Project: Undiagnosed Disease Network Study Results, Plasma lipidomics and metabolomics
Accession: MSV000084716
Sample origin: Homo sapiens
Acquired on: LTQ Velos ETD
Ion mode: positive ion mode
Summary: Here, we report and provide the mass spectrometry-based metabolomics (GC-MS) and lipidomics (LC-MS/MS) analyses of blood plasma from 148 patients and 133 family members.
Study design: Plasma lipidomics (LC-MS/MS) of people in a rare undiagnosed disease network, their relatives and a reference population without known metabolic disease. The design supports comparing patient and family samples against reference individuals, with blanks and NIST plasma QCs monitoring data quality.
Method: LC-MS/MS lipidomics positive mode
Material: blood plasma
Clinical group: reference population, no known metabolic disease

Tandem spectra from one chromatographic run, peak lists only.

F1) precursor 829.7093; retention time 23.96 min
<masses>184.048 185.078 186.048 769.909 770.790 799.996 802.596 811.292 811.915 812.681</masses>
<heights>100 20 5 3 1 2 1 3 20 2</heights>

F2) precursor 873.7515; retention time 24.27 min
<masses>599.568 635.508 690.379 813.699 814.742 815.705 837.880 838.790 855.664 856.774</masses>
<heights>17 41 46 26 36 62 34 28 100 49</heights>

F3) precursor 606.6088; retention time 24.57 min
<masses>236.237 237.241 253.272 254.248 255.251 264.269 265.272 266.274 282.279 283.283</masses>
<heights>66 59 13 17 15 92 100 18 23 25</heights>

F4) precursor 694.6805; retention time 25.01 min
<masses>309.239 311.274 618.654 634.293 635.390 636.653 658.811 675.772 676.657 677.472</masses>
<heights>37 36 9 11 6 24 9 5 100 20</heights>

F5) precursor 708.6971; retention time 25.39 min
<masses>409.341 411.419 632.625 648.475 650.643 662.541 663.496 673.623 690.538 691.465</masses>
<heights>9 21 41 14 100 13 67 7 85 33</heights>

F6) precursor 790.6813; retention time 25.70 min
<masses>490.436 491.441 493.464 494.469 495.439 600.566 601.567 755.719 772.762 773.689</masses>
<heights>19 18 15 15 14 16 24 14 26 100</heights>

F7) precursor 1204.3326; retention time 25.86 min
<masses>280.993 340.987 355.127 357.140 429.063 430.113 431.058 503.128 505.120 1187.123</masses>
<heights>41 35 64 22 100 55 50 53 31 51</heights>

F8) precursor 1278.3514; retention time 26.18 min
<masses>281.021 341.030 355.075 356.080 357.169 429.117 430.124 431.083 503.098 1261.257</masses>
<heights>37 43 100 47 29 100 40 41 48 32</heights>

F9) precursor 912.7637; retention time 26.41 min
<masses>277.248 599.618 601.588 603.607 613.615 615.574 729.726 877.852 894.188 895.807</masses>
<heights>2 3 100 5 4 3 1 6 2 81</heights>

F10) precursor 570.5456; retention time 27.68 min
<masses>123.148 135.102 149.149 207.228 225.231 271.310 272.334 299.297 328.370 496.574</masses>
<heights>5 8 6 4 48 8 100 24 18 13</heights>

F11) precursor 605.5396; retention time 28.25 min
<masses>265.328 266.323 267.321 321.358 322.349 339.355 340.359 341.357 530.588 548.573</masses>
<heights>100 82 7 17 20 17 22 5 28 7</heights>

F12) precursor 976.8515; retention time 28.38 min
<masses>603.559 675.655 677.589 678.320 679.585 959.884</masses>
<heights>43 23 100 2 12 4</heights>

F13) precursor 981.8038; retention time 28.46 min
<masses>379.269 603.528 625.534 626.342 682.620 697.562 699.590 896.809 964.032 964.921</masses>
<heights>3 3 100 3 3 4 6 6 2 20</heights>

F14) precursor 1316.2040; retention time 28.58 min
<masses>537.392 1070.127 1222.247 1258.023 1264.097 1267.107 1268.348 1269.680 1298.266 1299.177</masses>
<heights>21 26 10 8 9 14 10 18 100 25</heights>

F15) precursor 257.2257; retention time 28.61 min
<masses>95.095 133.170 135.110 147.132 149.119 161.154 175.141 187.176 201.181 215.197</masses>
<heights>12 11 56 57 35 81 100 19 56 13</heights>

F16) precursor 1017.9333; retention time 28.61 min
<masses>243.212 369.325 370.031 493.499 565.552 647.637 649.648 661.649 729.705 737.821</masses>
<heights>3 100 3 10 9 28 65 3 5 4</heights>

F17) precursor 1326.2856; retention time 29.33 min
<masses>571.042 595.161 616.642 674.520 675.706 1187.313 1279.908 1290.563 1309.055 1309.930</masses>
<heights>88 52 60 66 54 65 42 100 62 42</heights>

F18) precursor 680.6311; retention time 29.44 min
<masses>311.317 312.321 313.109 662.688 663.550</masses>
<heights>7 100 1 3 1</heights>

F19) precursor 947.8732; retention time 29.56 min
<masses>647.658 648.692 649.684 650.606 665.577 674.706 887.806 929.902 930.789 947.868</masses>
<heights>13 14 14 13 9 10 16 9 9 100</heights>

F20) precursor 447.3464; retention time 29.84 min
<masses>85.098 99.109 141.103 142.100 289.211 290.147 308.165 430.176 431.180 447.341</masses>
<heights>33 28 90 47 61 97 36 28 27 100</heights>

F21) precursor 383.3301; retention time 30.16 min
<masses>123.080 247.225 253.135 295.077 301.199 309.257 323.197 325.153 327.089 365.297</masses>
<heights>10 11 21 23 14 12 34 18 39 100</heights>

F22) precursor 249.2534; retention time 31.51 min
<masses>118.110 132.117 187.198 189.179 191.075 203.132 205.047 207.192 231.136 232.049</masses>
<heights>28 100 1 2 1 2 1 2 11 1</heights>

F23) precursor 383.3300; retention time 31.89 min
<masses>123.072 253.238 295.152 301.170 323.274 325.225 327.123 337.339 365.267 366.236</masses>
<heights>10 27 20 12 33 19 42 12 100 11</heights>

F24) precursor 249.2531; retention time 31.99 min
<masses>118.129 132.138 187.127 189.102 191.184 207.174 213.122 231.140 232.156</masses>
<heights>33 100 1 2 1 2 1 11 1</heights>

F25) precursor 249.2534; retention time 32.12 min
<masses>118.131 132.147 189.191 191.147 203.193 205.112 207.196 221.213 231.157 232.165</masses>
<heights>28 100 2 1 2 1 2 1 11 1</heights>

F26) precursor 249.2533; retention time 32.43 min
<masses>118.115 132.142 161.115 189.117 191.142 203.207 205.113 207.129 221.250 231.141</masses>
<heights>28 100 1 2 2 1 1 1 1 12</heights>

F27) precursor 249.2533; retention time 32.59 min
<masses>118.155 132.131 137.087 189.145 191.126 203.195 207.190 213.239 221.242 231.145</masses>
<heights>32 100 1 2 1 1 2 1 1 10</heights>

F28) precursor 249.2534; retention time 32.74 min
<masses>118.114 132.144 187.228 189.115 191.157 203.196 207.149 221.177 231.142</masses>
<heights>29 100 1 3 2 2 1 2 10</heights>

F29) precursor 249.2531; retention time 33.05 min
<masses>118.087 132.101 187.116 189.133 191.078 203.079 207.072 231.119</masses>
<heights>33 100 1 2 2 2 2 13</heights>

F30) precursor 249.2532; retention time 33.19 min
<masses>118.158 132.135 189.104 191.145 203.250 207.201 213.131 221.266 231.159 232.204</masses>
<heights>28 100 2 2 2 1 1 1 11 1</heights>
